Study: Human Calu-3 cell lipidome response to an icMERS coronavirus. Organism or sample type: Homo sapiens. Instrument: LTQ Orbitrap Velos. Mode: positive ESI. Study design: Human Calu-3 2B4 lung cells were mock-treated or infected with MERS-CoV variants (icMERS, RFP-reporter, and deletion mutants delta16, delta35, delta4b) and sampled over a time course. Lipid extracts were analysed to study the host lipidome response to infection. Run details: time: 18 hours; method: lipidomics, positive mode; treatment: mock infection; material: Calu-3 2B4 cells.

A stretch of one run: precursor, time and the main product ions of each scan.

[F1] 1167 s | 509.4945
104.9577 (236); 155.0106 (567); 157.1390 (254); 181.2021 (266); 184.0744 (402); 206.9372 (276); 220.2162 (420); 238.2254 (351); 254.2475 (522); 255.2506 (1000); 304.8134 (273); 421.0846 (304); 474.9795 (292); 491.4708 (302); 504.3739 (243)

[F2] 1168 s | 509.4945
220.2387 (24); 238.1284 (24); 254.2109 (554); 255.2100 (1000); 256.1980 (545)

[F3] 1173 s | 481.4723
228.2326 (68); 339.2891 (125); 340.2930 (1000)

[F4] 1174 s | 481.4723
228.2056 (488); 237.2626 (23); 254.2478 (1000); 339.3542 (125); 340.3147 (970); 407.4075 (21); 421.4518 (34); 463.4274 (174); 464.3940 (42)

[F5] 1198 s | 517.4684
103.0950 (64); 109.0974 (63); 182.2091 (68); 184.0738 (371); 238.1418 (1000); 365.7289 (65); 378.2379 (76); 433.0024 (80); 480.8912 (72)

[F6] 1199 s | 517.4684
184.0598 (219); 238.1945 (763); 262.9856 (155); 264.3132 (98); 276.1872 (156); 309.2916 (94); 318.3302 (108); 390.9485 (81); 391.9573 (782); 399.7120 (125); 417.4335 (125); 429.3160 (313); 431.3761 (89); 432.1553 (95); 443.3309 (116); 457.3656 (339); 459.3381 (966); 460.6709 (103); 461.3712 (416); 462.4624 (116); 471.4578 (86); 475.1649 (89); 481.4652 (101); 482.2962 (100); 486.3689 (117); 490.3908 (101); 499.4813 (1000); 500.3939 (608)

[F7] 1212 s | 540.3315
120.0144 (63); 287.2555 (20); 341.3452 (119); 421.3720 (93); 437.2600 (22); 438.9744 (25); 479.3622 (22); 480.3590 (43); 521.3053 (24); 522.3812 (1000); 523.4425 (132); 531.9814 (23)

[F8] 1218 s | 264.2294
81.0998 (40); 95.1288 (92); 109.0259 (38); 111.1057 (37); 121.0794 (46); 123.1395 (80); 125.1258 (52); 135.1160 (40); 137.1083 (41); 148.9369 (83); 151.0816 (59); 153.1109 (34); 163.0343 (83); 165.1387 (61); 167.1255 (43); 169.1371 (60); 187.1140 (39); 189.1536 (31); 191.1446 (43); 205.1561 (57); 206.0953 (221); 207.2035 (129); 209.2366 (41); 221.2053 (34); 237.2375 (33); 247.1989 (1000); 248.2047 (50); 249.2714 (155)

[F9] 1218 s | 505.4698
107.9724 (148); 128.9537 (260); 142.8686 (162); 156.9769 (147); 184.0733 (1000); 220.0336 (130); 241.7488 (129); 381.9833 (139); 441.1535 (141); 446.2771 (226); 460.7404 (135); 462.2553 (229); 470.4454 (177); 470.8174 (155); 488.4498 (217); 505.4722 (452)

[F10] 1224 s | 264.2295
81.1080 (178); 95.0441 (57); 105.1308 (50); 109.1194 (101); 122.9402 (58); 134.1733 (54); 135.0833 (149); 136.1759 (104); 137.0985 (164); 148.0911 (98); 151.1751 (48); 152.0841 (88); 164.1794 (138); 165.1956 (67); 166.2034 (440); 172.1432 (124); 173.1012 (52); 176.0964 (112); 180.2021 (423); 189.1771 (54); 190.2335 (129); 191.1129 (75); 193.1922 (57); 194.2090 (413); 218.2195 (148); 221.1769 (53); 231.2146 (54); 246.2537 (1000)

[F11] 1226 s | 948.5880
255.2514 (40); 273.1616 (104); 313.2266 (178); 401.3031 (66); 473.2812 (203); 513.3989 (314); 601.4166 (80); 673.4387 (239); 713.5240 (258); 801.6021 (76); 841.7070 (29); 913.6010 (1000); 914.3318 (29); 930.5511 (20); 931.6255 (108)

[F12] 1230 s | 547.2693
195.0987 (71); 220.9912 (140); 222.0476 (58); 266.2866 (77); 305.2378 (61); 428.5143 (108); 439.2697 (79); 443.2820 (55); 446.4174 (61); 459.4685 (129); 460.2859 (134); 461.3724 (144); 462.3241 (105); 484.4657 (98); 485.4484 (91); 486.3688 (63); 487.4549 (161); 488.5421 (102); 489.4812 (200); 490.4597 (199); 491.2764 (481); 502.7188 (57); 506.7261 (206); 511.5086 (117); 519.3423 (68); 529.4115 (1000); 530.4192 (561); 538.3878 (92)
